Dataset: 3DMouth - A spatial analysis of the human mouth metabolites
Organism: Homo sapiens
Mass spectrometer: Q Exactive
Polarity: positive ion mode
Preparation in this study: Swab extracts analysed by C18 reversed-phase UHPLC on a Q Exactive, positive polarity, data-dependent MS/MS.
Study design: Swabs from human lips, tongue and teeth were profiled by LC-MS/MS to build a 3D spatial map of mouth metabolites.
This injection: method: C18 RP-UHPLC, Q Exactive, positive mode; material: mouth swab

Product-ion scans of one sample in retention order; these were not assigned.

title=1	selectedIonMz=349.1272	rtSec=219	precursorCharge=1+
mz;RA
349.127;100
173.071;10
155.071;5
90.978;12

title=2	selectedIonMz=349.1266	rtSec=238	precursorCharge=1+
mz;RA
349.127;100
244.281;3
232.932;3
176.861;2
173.071;10
155.071;4
140.907;3
90.978;14

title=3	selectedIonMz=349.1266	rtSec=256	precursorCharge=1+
mz;RA
349.127;100
309.126;4
282.910;4
173.071;17
166.850;3
155.072;6
150.053;4
109.855;3
99.963;3
90.978;14

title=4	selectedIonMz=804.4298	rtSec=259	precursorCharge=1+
mz;RA
804.435;100
327.912;6
209.120;24
172.091;6
172.070;6
144.103;14
135.080;71
107.050;8
100.077;24
85.947;5
84.082;6

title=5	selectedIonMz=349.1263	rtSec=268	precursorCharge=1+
mz;RA
349.127;100
250.771;3
217.109;5
216.080;4
173.070;5
158.165;3
155.072;4
148.826;3
90.978;11

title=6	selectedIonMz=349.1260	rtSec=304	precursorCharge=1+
mz;RA
349.127;100
282.908;4
265.705;3
232.932;5
173.070;6
155.071;5
113.149;3
90.978;19

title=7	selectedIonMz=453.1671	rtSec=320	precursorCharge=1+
mz;RA
453.167;100
155.071;1
119.087;1

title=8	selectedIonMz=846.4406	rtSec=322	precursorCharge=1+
mz;RA
416.217;4
415.211;17
281.138;5
135.080;29
129.056;4
120.090;9
119.086;100
107.086;5

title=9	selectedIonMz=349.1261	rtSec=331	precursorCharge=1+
mz;RA
349.127;100
300.919;3
252.039;3
216.810;3
173.071;13
155.071;8
90.978;16

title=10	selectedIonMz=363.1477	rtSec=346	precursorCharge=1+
mz;RA
363.152;3
359.252;7
354.173;10
353.163;39
341.237;18
336.157;26
335.153;100
323.164;3
317.146;4
149.025;5

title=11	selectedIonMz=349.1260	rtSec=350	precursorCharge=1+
mz;RA
349.127;100
325.803;3
282.912;3
279.773;3
217.110;3
173.083;5
173.069;5
155.071;5
122.061;4
111.045;3
90.977;19

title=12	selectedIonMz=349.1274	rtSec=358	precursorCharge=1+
mz;RA
349.127;100
173.071;13
172.178;3
155.072;3
95.087;3
90.978;18
90.973;3
82.946;3

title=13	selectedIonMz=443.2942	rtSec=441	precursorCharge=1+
mz;RA
406.878;13
236.281;12
201.243;21
200.240;100
140.069;14
133.087;14

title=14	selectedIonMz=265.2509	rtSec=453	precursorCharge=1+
mz;RA
247.242;47
220.909;15
180.177;16
177.166;15
166.161;14
163.150;17
152.145;14
149.133;24
137.133;8
135.119;35
123.118;22
121.103;34
111.118;29
109.102;55
107.087;21
97.102;49
95.086;100
93.071;27
85.102;25
83.086;48
81.071;62
79.055;12

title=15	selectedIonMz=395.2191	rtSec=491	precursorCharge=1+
mz;RA
367.199;26
351.184;40
350.191;22
349.188;92
333.173;45
332.180;26
331.177;100
313.168;27
209.087;21
203.024;24
199.029;22
191.024;21
191.004;27
189.006;92
187.029;25
177.008;43
176.986;24
174.992;73
173.011;59
158.995;28
116.985;20
116.972;37

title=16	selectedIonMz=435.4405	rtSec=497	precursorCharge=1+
mz;RA
367.199;4
349.188;11
331.177;15
313.173;4
301.217;5
270.315;7
203.022;3
201.241;12
200.237;100
200.211;4
189.006;7
177.006;4
174.993;6
173.013;5
156.076;5
155.072;8
98.985;5

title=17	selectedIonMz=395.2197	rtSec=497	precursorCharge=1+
mz;RA
367.199;22
351.183;31
350.191;20
349.188;75
333.173;35
332.181;22
331.177;100
313.167;26
203.024;26
191.024;17
191.004;22
189.006;69
187.029;20
185.011;17
177.008;42
176.988;21
174.990;73
173.011;51
158.995;27
145.018;19
116.986;22
116.972;33

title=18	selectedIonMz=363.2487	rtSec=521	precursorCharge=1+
mz;RA
340.166;6
325.404;3
317.283;7
256.078;3
251.129;18
200.240;30
150.028;6
149.023;100
139.001;8
137.134;3
95.087;4
90.978;5
89.061;4
82.940;3

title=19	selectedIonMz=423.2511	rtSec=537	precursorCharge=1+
mz;RA
395.230;18
379.215;20
378.222;17
377.220;56
361.204;33
360.211;27
359.209;100
341.198;33
203.021;29
199.026;19
191.004;24
189.006;83
187.029;25
185.011;21
181.052;19
177.008;46
174.990;69
173.011;49
158.995;27
131.002;17
116.986;20
116.972;23

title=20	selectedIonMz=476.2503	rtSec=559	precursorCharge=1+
mz;RA
434.217;7
433.207;34
431.356;8
397.919;4
360.303;3
347.181;7
309.047;4
291.118;7
217.109;14
217.090;4
201.243;19
200.237;100
182.840;4
173.083;7
155.071;32
98.985;89
90.978;3
87.093;8
85.077;5

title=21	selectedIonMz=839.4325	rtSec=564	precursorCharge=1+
mz;RA
299.065;3
225.046;6
147.104;17
147.049;6
104.080;6
103.076;100
95.018;6
91.059;3
89.060;13

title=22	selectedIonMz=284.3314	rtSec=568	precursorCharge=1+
mz;RA
261.895;16
256.892;4
251.914;3
244.133;3
238.883;9
233.900;20
187.228;11
186.222;100
184.208;4
177.116;4
175.099;6
161.084;4
151.099;4
136.089;8
122.073;7
116.974;10
110.072;4
103.077;4
102.129;7
99.081;18
95.062;4
85.102;3

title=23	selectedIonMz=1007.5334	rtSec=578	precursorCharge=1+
mz;RA
299.062;6
227.026;3
225.043;6
147.104;20
147.048;7
133.088;5
104.080;5
103.076;100
95.017;6
89.060;13

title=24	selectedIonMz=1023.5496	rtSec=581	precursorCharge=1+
mz;RA
299.066;4
225.043;5
195.053;3
167.058;3
147.104;18
147.049;7
133.086;6
117.093;3
104.080;6
103.076;100
95.016;7
91.059;5
89.061;11
87.046;4

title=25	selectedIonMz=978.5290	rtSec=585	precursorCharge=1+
mz;RA
299.067;6
225.046;6
147.103;17
147.047;7
145.070;3
133.086;7
117.091;4
104.079;6
103.076;100
95.016;8
91.058;5
89.061;11
87.045;4

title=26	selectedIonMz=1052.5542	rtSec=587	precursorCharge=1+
mz;RA
447.354;3
359.035;3
299.067;4
225.047;6
147.101;17
147.049;6
133.088;7
104.079;6
103.076;100
95.016;7
91.059;5
89.061;10
87.046;3

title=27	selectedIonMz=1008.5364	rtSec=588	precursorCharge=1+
mz;RA
447.354;3
299.061;5
225.047;6
167.058;4
147.102;18
147.047;8
133.086;7
117.093;4
104.080;5
103.076;100
95.017;8
91.058;4
89.060;12
87.045;3

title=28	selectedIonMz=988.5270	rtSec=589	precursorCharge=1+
mz;RA
299.061;4
227.025;3
225.043;6
191.076;3
147.103;21
147.049;7
133.086;6
104.079;4
103.076;100
95.016;8
91.058;5
89.060;12
87.045;4

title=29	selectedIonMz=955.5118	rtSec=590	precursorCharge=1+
mz;RA
299.063;6
225.043;6
147.101;19
147.047;7
145.070;3
133.086;6
104.079;6
103.076;100
95.016;7
91.059;4
89.060;13
87.045;4

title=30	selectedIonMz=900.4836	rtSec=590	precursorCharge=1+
mz;RA
299.067;4
225.047;6
167.058;4
147.101;18
147.047;8
133.088;6
104.080;6
103.076;100
95.017;8
91.059;5
89.061;13
87.045;5

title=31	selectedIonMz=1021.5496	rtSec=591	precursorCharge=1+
mz;RA
299.067;4
227.026;3
225.046;4
195.054;3
147.102;21
147.049;7
133.088;6
117.093;3
104.080;4
103.076;100
95.017;8
91.059;4
89.060;13
87.045;5

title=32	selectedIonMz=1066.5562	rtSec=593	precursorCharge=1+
mz;RA
299.067;4
285.015;3
225.044;5
147.104;20
147.049;6
133.088;5
104.079;5
103.076;100
95.016;6
91.059;4
89.061;10
87.045;4

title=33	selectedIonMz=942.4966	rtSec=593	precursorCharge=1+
mz;RA
447.356;5
299.066;5
225.043;8
147.102;19
147.047;10
133.088;6
117.093;4
103.076;100
95.016;8
91.059;4
89.060;13
87.045;4

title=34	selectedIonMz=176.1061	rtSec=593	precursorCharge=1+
mz;RA
176.106;56
161.082;8
153.090;5
149.082;3
137.082;5
136.085;10
136.074;5
135.079;100
134.071;50
122.071;4
120.056;5
110.072;4
108.069;9
95.061;18
94.053;14
93.045;7
83.061;3
82.053;28

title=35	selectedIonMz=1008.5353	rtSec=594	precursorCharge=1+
mz;RA
447.353;3
299.067;4
225.043;6
167.058;3
147.104;17
147.047;6
133.086;7
104.080;5
103.076;100
95.016;7
91.059;4
89.060;12
87.046;5

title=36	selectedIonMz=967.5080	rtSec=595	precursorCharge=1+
mz;RA
299.067;4
285.015;3
225.043;5
167.057;4
147.102;19
147.049;6
133.088;6
104.079;7
103.076;100
95.017;7
91.059;4
89.061;13
87.046;4

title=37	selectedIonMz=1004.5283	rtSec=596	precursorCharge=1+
mz;RA
299.067;6
225.046;7
147.103;19
147.049;6
133.088;6
104.080;4
103.076;100
95.016;9
89.060;12
87.046;5

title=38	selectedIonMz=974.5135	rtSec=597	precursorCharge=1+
mz;RA
299.066;4
225.047;5
147.102;17
147.047;8
133.088;6
104.080;6
103.076;100
95.016;8
91.059;5
89.060;12
87.045;4

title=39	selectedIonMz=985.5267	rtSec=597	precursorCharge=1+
mz;RA
447.353;3
299.067;4
225.047;5
167.058;3
147.102;23
147.049;6
133.088;4
117.093;4
104.080;4
103.076;100
95.016;7
91.059;5
89.060;11

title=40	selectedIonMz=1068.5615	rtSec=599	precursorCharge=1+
mz;RA
299.066;5
285.015;4
225.047;6
147.104;21
147.049;7
133.088;6
104.080;6
103.076;100
95.016;7
89.061;11

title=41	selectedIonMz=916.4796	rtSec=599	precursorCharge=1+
mz;RA
299.067;5
225.046;5
147.102;17
147.049;8
133.088;9
104.080;5
103.076;100
95.017;9
89.060;14
87.045;4

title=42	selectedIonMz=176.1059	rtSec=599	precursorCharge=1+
mz;RA
176.106;69
161.082;10
153.090;7
149.082;4
137.082;5
136.085;10
136.074;5
135.079;100
134.071;52
122.071;4
120.056;7
110.072;4
109.077;3
108.068;9
95.061;22
94.053;16
93.045;8
83.061;4
82.053;36

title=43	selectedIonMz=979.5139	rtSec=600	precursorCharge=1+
mz;RA
299.061;5
225.046;6
147.102;18
147.049;6
133.086;7
104.080;5
103.076;100
95.016;9
91.058;6
89.060;12
87.045;3

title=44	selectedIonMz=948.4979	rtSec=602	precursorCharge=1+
mz;RA
359.033;4
299.067;5
225.044;7
147.102;21
147.047;8
133.088;6
104.079;6
103.076;100
95.017;8
91.059;5
89.061;12

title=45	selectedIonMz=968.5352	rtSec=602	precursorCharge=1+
mz;RA
299.067;4
225.047;6
167.058;3
147.102;20
147.047;7
133.088;6
104.079;5
103.076;100
95.016;7
91.059;4
89.060;16
87.045;5

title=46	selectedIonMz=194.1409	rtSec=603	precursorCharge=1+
mz;RA
194.143;90
179.129;21
178.136;23
177.116;52
153.115;56
152.120;37
151.100;37
150.105;33
149.084;39
138.102;33
137.109;31
136.089;100
124.087;36
114.104;22
112.087;81
111.092;77
110.072;51
109.076;47
97.076;40
95.061;31
85.077;36
83.062;41

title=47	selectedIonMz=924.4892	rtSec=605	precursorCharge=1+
mz;RA
359.036;4
299.066;5
225.043;8
147.104;18
147.047;7
133.086;8
104.080;5
103.076;100
95.017;9
91.059;5
89.060;11
87.046;4

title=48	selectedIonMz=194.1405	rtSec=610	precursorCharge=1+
mz;RA
194.143;92
178.136;26
177.113;66
153.113;63
152.120;39
151.100;41
150.103;35
149.084;46
138.103;41
137.109;31
136.087;100
124.087;36
123.068;24
122.072;27
112.087;86
111.093;77
110.072;60
109.076;44
97.076;42
95.061;33
85.077;35
83.061;39

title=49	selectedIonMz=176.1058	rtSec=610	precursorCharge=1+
mz;RA
176.105;54
161.082;9
153.089;5
149.082;5
137.094;4
137.082;7
136.086;17
136.074;7
135.079;100
134.071;61
122.071;6
120.056;7
110.072;6
109.077;4
108.069;10
108.057;4
97.076;4
95.061;24
94.053;18
93.045;9
83.061;5
82.053;33

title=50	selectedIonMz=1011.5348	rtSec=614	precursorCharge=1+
mz;RA
225.046;5
147.101;20
147.049;5
133.088;5
104.079;7
103.076;100
95.017;8
91.059;5
89.061;11
87.045;4

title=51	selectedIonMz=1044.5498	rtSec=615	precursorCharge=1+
mz;RA
225.046;7
147.102;18
147.049;6
133.086;8
104.080;5
103.076;100
95.017;7
91.058;4
89.060;11
87.045;4

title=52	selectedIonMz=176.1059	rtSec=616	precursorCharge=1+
mz;RA
176.106;56
161.082;9
153.090;6
150.102;3
149.082;5
148.087;4
137.082;7
136.086;13
136.074;7
135.079;100
134.071;55
122.071;5
120.056;6
110.072;6
109.077;4
108.069;9
97.076;4
95.061;20
94.053;14
93.045;8
83.061;4
82.053;27

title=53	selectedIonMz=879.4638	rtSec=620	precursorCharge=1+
mz;RA
299.066;5
225.046;7
147.102;20
147.049;6
133.088;7
104.080;5
103.076;100
95.017;7
89.061;12

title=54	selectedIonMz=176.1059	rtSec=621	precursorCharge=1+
mz;RA
176.106;62
161.082;9
153.090;6
149.082;6
137.094;3
137.082;6
136.086;14
136.074;8
135.079;100
134.071;58
122.071;6
120.056;7
110.072;6
109.077;5
108.069;8
97.077;4
96.069;3
95.061;23
94.053;15
93.045;9
83.061;5
82.053;32

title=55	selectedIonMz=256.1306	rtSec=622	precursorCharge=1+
mz;RA
186.222;5
145.178;10
144.175;100

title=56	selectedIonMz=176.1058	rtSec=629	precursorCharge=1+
mz;RA
176.106;55
161.082;8
153.090;7
149.082;6
137.095;4
137.082;7
136.086;17
136.074;9
135.079;100
134.071;55
122.071;6
120.056;6
110.072;6
109.077;5
108.069;8
107.061;4
97.077;4
95.061;21
94.053;14
93.045;8
83.061;4
82.053;26

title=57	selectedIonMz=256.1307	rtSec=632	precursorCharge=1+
mz;RA
186.222;5
145.178;11
144.175;100

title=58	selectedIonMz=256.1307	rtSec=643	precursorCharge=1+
mz;RA
186.222;5
145.178;11
144.175;100

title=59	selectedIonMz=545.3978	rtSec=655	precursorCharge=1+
mz;RA
271.319;9
270.315;36
201.241;16
200.237;100

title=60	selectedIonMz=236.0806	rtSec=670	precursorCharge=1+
mz;RA
236.080;33
231.934;14
228.911;5
219.937;12
214.926;11
214.089;11
213.923;100
203.938;24
201.923;24
193.099;6
185.930;6
183.912;22
177.057;6
173.084;7
172.979;7
169.933;14
163.030;11
155.977;9
155.070;22
113.965;9
111.046;7
84.961;16
